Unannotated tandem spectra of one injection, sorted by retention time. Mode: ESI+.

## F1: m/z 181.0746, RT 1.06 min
strong (>30%): 181.0724
medium (5-30%): 154.0632
weak (<5%): 76.0307 99.0409 109.0577 110.0954 127.0584 127.8909 138.0914 152.8985 153.0512 155.0699 155.1094 156.0754

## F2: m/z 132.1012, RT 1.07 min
strong (>30%): 58.0633 59.0696 60.0782 73.0257 132.0998
medium (5-30%): 77.0375 79.0509 80.0467 105.0670 107.0464
weak (<5%): 55.0133 61.0820 74.0265 93.0380 101.0884

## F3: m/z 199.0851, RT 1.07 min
strong (>30%): 181.0747 199.0822
medium (5-30%): 95.0800 182.0799
weak (<5%): 95.0420 113.0546 156.9922 160.0833 172.8583

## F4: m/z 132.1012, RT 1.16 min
strong (>30%): 58.0634 59.0701 60.0775 73.0252 132.0986
medium (5-30%): 62.9251 62.9781 77.0362 79.0505 107.0516 107.9444 116.0449
weak (<5%): 55.0144 74.0322 91.0488 94.0254 105.0618 106.0731

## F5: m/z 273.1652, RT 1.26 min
strong (>30%): 273.1667
medium (5-30%): 73.0324
weak (<5%): 99.0776 153.0906 213.0830 231.1344 241.0887 246.9307

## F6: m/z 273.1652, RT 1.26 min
strong (>30%): 273.1669
medium (5-30%): 55.0197 89.0575 115.0556 140.0639 197.0855 202.1040 206.1016 249.1208
weak (<5%): 57.0691 130.0644 153.0992 158.1240 177.1062 210.0048 215.0101 239.1217 245.1257

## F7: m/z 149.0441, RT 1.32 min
strong (>30%): 73.0477 75.0266 133.0130 134.0131
medium (5-30%): 55.0210 56.0470 68.0475 69.0733 74.0419 81.0334 93.0358 94.0622 96.0784 115.0039 121.0830 133.0479 135.0172 135.0819

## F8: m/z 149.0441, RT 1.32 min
strong (>30%): 61.0108 73.0464 75.0267 115.0001
medium (5-30%): 56.9674 60.0006 65.0381 76.0149 78.0450 79.0561 93.0693 104.9794 117.0004 133.0147
weak (<5%): 133.0482

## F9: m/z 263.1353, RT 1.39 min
strong (>30%): 89.0636 165.0885 181.0844 195.0974 203.1072 218.1092 237.1677 246.1762
medium (5-30%): 74.0321 100.0850 104.9660 129.0972 140.0704 165.9771 181.0543 196.1054 204.8404 220.9911

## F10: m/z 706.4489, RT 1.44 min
strong (>30%): 706.4539

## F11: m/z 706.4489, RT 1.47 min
strong (>30%): 706.4562
weak (<5%): 703.2304

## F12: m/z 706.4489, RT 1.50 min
strong (>30%): 706.4484
weak (<5%): 662.2286

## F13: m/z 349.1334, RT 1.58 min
strong (>30%): 349.1348
medium (5-30%): 87.0428 179.0448 231.1030 293.1880
weak (<5%): 99.0882 120.0690 149.0149 168.1409 183.0335 184.0016 187.1422 197.0788 261.0866 262.0909 282.1620 331.0756 331.1916

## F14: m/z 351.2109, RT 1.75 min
strong (>30%): 351.2117
medium (5-30%): 101.0594
weak (<5%): 107.0868 111.0868 123.1135 151.1151 197.0915 209.0689 209.1030 239.1037 268.1626 291.1948 307.1924 317.1909 323.1701 333.1817 335.2171 342.1699

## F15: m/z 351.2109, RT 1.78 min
strong (>30%): 351.2122
weak (<5%): 87.0471 123.0449 133.0869 172.9508 193.1198 198.0811 203.1892 219.0715 219.0992 222.1031 230.1424 260.1340 267.1769 316.1859 330.6590 333.2025 337.1786

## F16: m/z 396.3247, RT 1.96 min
strong (>30%): 396.3189
weak (<5%): 70.0608 81.0589 172.9426 173.0648 196.0528 289.2523

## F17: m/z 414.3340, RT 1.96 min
strong (>30%): 150.1176 204.1628
medium (5-30%): 69.0242 94.0617 111.0931 114.0852 122.0868 151.1216 157.0873 164.1282 165.1381 192.1608 205.1681 253.1743 382.2999 396.3194 397.3148 398.3123

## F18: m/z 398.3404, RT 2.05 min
strong (>30%): 98.0856
medium (5-30%): 126.1146
weak (<5%): 81.0184 81.0603 91.0440 92.0435 99.0904 105.0571 119.0757 122.0922 123.0659 127.1169 148.0958 150.1153 157.0812 158.0942 161.1134 198.1466

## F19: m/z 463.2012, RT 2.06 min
strong (>30%): 117.0794 229.1209 262.0750 300.2401 318.1823 381.9850 435.0940 438.2449
medium (5-30%): 94.0414 187.1866 236.1332 276.2162 325.2524 349.1413 420.2030 421.2136 423.2175 438.2155

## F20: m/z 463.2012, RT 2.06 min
strong (>30%): 300.2406 349.1217 350.1333 421.2083
medium (5-30%): 120.9595 145.9823 163.9950 177.1232 205.0456 234.1452 299.2438 322.2241 337.1198 420.1997 437.3255 438.0572 446.2647 447.3547

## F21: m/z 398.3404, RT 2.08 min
strong (>30%): 398.2399
medium (5-30%): 398.3375

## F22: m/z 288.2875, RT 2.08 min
strong (>30%): 288.2880
weak (<5%): 61.0096 71.0833 85.0946 106.0846 131.0827 147.0764 159.0738 189.1232 227.0510 244.2610 268.0990 270.2751 274.1843

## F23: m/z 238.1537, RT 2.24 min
strong (>30%): 69.0350
medium (5-30%): 55.0202 58.0611 70.0386 92.0488 98.0704 109.0680 110.0814 167.0760 169.0989 176.1120 183.0742 194.0500 208.0313 210.0852
weak (<5%): 57.0694

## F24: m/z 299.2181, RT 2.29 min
strong (>30%): 299.2183
medium (5-30%): 69.0668 122.0613 131.0850 149.1325 273.1425 283.0541 283.2784
weak (<5%): 173.1251

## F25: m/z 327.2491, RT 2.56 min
strong (>30%): 56.0591 89.0777 203.1349 309.1854 311.1395
medium (5-30%): 251.2115 282.2916

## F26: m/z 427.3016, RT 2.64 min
strong (>30%): 427.3035
weak (<5%): 427.6519

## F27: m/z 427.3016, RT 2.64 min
strong (>30%): 57.0700 119.0856 121.1081
medium (5-30%): 70.0325

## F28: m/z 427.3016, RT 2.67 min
strong (>30%): 427.3037
weak (<5%): 347.2419 424.7097 424.7525

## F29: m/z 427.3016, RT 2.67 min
strong (>30%): 427.3053
medium (5-30%): 147.1175 184.0525 271.1456 283.1391 370.1940 384.1880 413.3262
weak (<5%): 367.2062 368.0481 410.3217

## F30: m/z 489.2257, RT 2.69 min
strong (>30%): 105.0681 489.2225
medium (5-30%): 119.0483 369.1661 383.1448
weak (<5%): 97.0957 106.0723 107.0708 113.0544 147.0730 158.0504 203.1047 209.1284 233.1265 249.1057 293.0985 294.1013 367.1432

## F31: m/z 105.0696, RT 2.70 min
strong (>30%): 77.0338 105.0679
medium (5-30%): 79.0498 80.0533 103.0518
weak (<5%): 51.0194 66.0302 67.0503 76.9026 100.9326

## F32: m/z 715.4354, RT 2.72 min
strong (>30%): 715.4410
medium (5-30%): 563.4964
weak (<5%): 57.0336 133.0840 177.1169 190.1627 221.1362 264.1570 265.1595 300.8863 327.1943 460.2698 576.5161 577.5455 659.3896 666.4435 704.6772 712.0323

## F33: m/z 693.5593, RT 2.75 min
strong (>30%): 693.5637
weak (<5%): 59.0585 219.0901 279.1557 281.1814 335.2115 395.2226 422.2865 439.2189 523.3580 541.6756 546.2628 587.1245 619.3502 620.3875 661.4410 676.4714 685.4607

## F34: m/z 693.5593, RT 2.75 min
strong (>30%): 693.5640
weak (<5%): 86.1039 135.0811 147.8244 251.1668 309.2198 325.1755 462.3430 463.2283 491.2551 507.2019 507.3107 552.4876 584.4050 602.3554 641.3196 659.4789 676.5764

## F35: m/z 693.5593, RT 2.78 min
strong (>30%): 693.5651
weak (<5%): 64.9908 125.0997 321.2010 464.5468 553.4969 644.4010 648.3702 649.3656

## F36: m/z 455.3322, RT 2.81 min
strong (>30%): 455.3353

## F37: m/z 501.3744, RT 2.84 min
strong (>30%): 501.3733
weak (<5%): 81.0701 87.0979 267.1186 364.2488 498.2788 499.2209

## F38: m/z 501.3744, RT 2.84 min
strong (>30%): 501.3761
weak (<5%): 163.1147 280.1562 300.2818 387.1837 400.9661 403.2329 409.3040 429.2756 452.0803

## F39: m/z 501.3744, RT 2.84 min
strong (>30%): 501.3716
medium (5-30%): 70.0387 133.0197 165.1394 167.1003 226.2624 346.1493
weak (<5%): 111.0479 270.2900 386.3529

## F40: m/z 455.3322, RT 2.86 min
strong (>30%): 455.3362
weak (<5%): 438.0524

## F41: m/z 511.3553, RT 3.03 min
strong (>30%): 511.3579
medium (5-30%): 125.0927 155.0645 244.0917
weak (<5%): 154.1186 192.9731 198.0094 227.1262 483.3105 508.7517 509.4316

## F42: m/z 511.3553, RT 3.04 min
strong (>30%): 511.3570
medium (5-30%): 69.0289 197.0803 235.1266 242.1310 281.2394 287.1223 298.1929 313.2711 325.2315 342.2675 344.1568 383.2142 403.2747 467.3533 481.3063 484.3908 494.3575

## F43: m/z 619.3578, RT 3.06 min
strong (>30%): 619.3641
weak (<5%): 619.1366 619.7301 619.7742

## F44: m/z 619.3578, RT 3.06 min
strong (>30%): 619.3572
medium (5-30%): 77.0422 86.0951 576.3752 616.3115
weak (<5%): 105.0674 129.0522 175.1146 271.0866 391.1394 391.1646 391.6934 417.6916 563.3744

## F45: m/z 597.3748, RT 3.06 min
strong (>30%): 105.0695 597.3810
medium (5-30%): 106.0736 186.1060
weak (<5%): 77.0280 79.0612 120.0493 120.8795 185.0919 339.2353 371.2193 480.2438 491.2872 492.2947 493.2972 555.3773 562.4149 580.4250

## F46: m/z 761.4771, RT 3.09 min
strong (>30%): 761.4834
weak (<5%): 673.0195

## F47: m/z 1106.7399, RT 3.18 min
strong (>30%): 1106.7450
weak (<5%): 313.9273 673.3693 683.3649 953.5275 959.6556 1100.6968 1103.8457

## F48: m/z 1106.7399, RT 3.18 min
strong (>30%): 1106.7476
weak (<5%): 571.2407 639.3450 647.3901 745.5228 913.6571 959.6790 1088.6904 1100.6510

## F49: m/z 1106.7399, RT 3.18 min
strong (>30%): 1106.7455
medium (5-30%): 959.6663
weak (<5%): 109.0982 322.1729 350.2986 370.1804 467.2768 516.3132 614.3443 614.4214 643.3958 756.6001 828.6097 846.5934 896.6485 942.6708 1062.7260 1102.1312

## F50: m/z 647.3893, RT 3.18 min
strong (>30%): 647.3885
medium (5-30%): 71.0458 391.2096
weak (<5%): 456.4026 507.4042 630.6078 644.6278

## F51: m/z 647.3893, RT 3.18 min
strong (>30%): 647.3879
medium (5-30%): 71.0868 133.0584 249.1065 407.2453 517.3627
weak (<5%): 355.2260 391.1440 391.2287 393.1610 454.6713 527.3405

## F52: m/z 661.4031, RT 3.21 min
strong (>30%): 661.4038
weak (<5%): 159.0907 321.1666 362.2208 531.3585 607.3719 633.4319 647.0014

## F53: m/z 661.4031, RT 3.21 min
strong (>30%): 661.4080
medium (5-30%): 313.2659 315.7497 607.3876
weak (<5%): 93.0751 278.1820 573.4752 644.7167 654.3732

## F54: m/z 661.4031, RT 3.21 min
strong (>30%): 661.4072
medium (5-30%): 71.0819 209.1116 211.0986 336.1958 441.3540 495.2629
weak (<5%): 401.8123 421.8857 496.2509 546.3768 551.3263 552.3335

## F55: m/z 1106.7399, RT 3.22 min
strong (>30%): 1106.7428
medium (5-30%): 89.0625
weak (<5%): 345.2959 611.2468 832.6118 959.6729 960.6857 1088.7205 1099.4600 1100.6775 1102.5811

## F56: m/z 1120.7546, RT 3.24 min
strong (>30%): 1120.7617
weak (<5%): 971.6697 973.6647 1047.9340 1079.1010 1116.5287

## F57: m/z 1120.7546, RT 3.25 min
strong (>30%): 1120.7596
weak (<5%): 320.1882 533.4095 1113.1252

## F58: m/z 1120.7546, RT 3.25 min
strong (>30%): 1120.7573
medium (5-30%): 113.1390 175.1275
weak (<5%): 59.0516 233.1772 260.1666 318.1390 375.2207 465.2675 610.4914 622.3550 628.4839 646.2551 671.4243 830.5896 1092.7629 1103.8020 1114.0806

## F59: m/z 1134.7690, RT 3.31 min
strong (>30%): 1134.7788
weak (<5%): 830.5846 987.7032 987.7312

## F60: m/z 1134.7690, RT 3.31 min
strong (>30%): 1134.7783
weak (<5%): 691.4250 856.6012 987.6949 995.6339

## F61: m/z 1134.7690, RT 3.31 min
strong (>30%): 1134.7771
weak (<5%): 87.0436 218.1451 310.1592 467.2834 501.2681 555.2714 581.1589 602.3720 628.5098 653.3585 727.5593 768.3358 842.6235 874.6088 987.6992

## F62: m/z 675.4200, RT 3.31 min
strong (>30%): 675.4285
medium (5-30%): 97.0999 206.1944 275.2009 307.2542 391.2147 392.2042
weak (<5%): 322.2708 393.4854 518.3699 671.5310

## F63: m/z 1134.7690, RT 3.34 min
strong (>30%): 1134.7739
weak (<5%): 306.2177 874.6279 944.6650 969.6970 1087.6968 1128.2964 1130.2373 1131.5978

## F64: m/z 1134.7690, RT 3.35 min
strong (>30%): 1134.7677
weak (<5%): 87.0420 203.1317 242.2801 452.5504 628.5156 661.3986 696.6709 773.5611 969.7079 1015.0237 1024.7915 1054.8951 1092.7272 1128.9125

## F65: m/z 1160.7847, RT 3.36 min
strong (>30%): 1160.7885
weak (<5%): 914.6542 923.6748 929.6133 967.7017 1155.4625 1157.4302

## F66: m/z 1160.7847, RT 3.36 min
strong (>30%): 1160.7916
weak (<5%): 204.1260 398.2350 401.2146 592.9453 607.4222 838.5320 914.6573 947.7599 1015.7457 1079.2369 1142.7806 1153.4301

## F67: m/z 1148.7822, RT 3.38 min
strong (>30%): 1148.7900
weak (<5%): 114.9180 1141.2596 1142.5851

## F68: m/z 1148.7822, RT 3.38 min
strong (>30%): 1148.7921
weak (<5%): 433.2756 493.3055 548.3005 652.8898 743.8062 845.6071 887.6541 1142.7468 1143.0740

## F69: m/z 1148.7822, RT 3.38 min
strong (>30%): 1148.7913
weak (<5%): 255.1260 368.2266 425.3522 515.2783 531.2892 784.2990 834.4752 843.6374 852.4583 955.7125 1001.7148 1021.7120 1130.7617 1130.8207 1143.7394 1144.1965 1146.5746

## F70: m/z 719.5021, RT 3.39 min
strong (>30%): 719.5047
medium (5-30%): 435.2335 454.2591
weak (<5%): 86.0992 583.4529 664.6489 666.6293 704.4937 717.1704 717.2553

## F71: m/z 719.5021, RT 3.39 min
strong (>30%): 435.2344 436.2345
medium (5-30%): 86.0967 154.1250 395.2321 437.2389 453.2392 455.2582 457.3377 564.5001
weak (<5%): 397.2815 435.5052 436.0866 467.3729 489.9392 713.0671 717.0896 717.8210

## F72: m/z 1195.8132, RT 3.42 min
strong (>30%): 1195.8240
weak (<5%): 219.1718 220.1752 563.2183 619.3189 675.3391 676.3513 676.3963 729.3359 730.2836 786.3348 788.4686 841.3994 842.4151 843.5261 893.6195 897.4852 1185.2994

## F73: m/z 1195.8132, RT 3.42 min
strong (>30%): 1195.8229
medium (5-30%): 676.3621 729.2812 842.4176 898.4785
weak (<5%): 219.1712 563.2270 619.2932 676.3877 730.2991 731.2723 731.3950 785.3333 786.3662 825.4176 841.4229 900.5959 954.5642

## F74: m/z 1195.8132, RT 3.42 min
strong (>30%): 107.0491 563.2277 564.2314 619.2845 620.2894 676.3641 729.2896 730.2932 731.2966 731.4108 732.4144 785.3558 786.3589 842.4151 1195.8213
medium (5-30%): 675.3518 843.4128 844.5416

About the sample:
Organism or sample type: Antarctic bacteria
Acquired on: Agilent QTOF
Treatment: sodium nitroprusside (SNP)
Medium: ISP4
Study: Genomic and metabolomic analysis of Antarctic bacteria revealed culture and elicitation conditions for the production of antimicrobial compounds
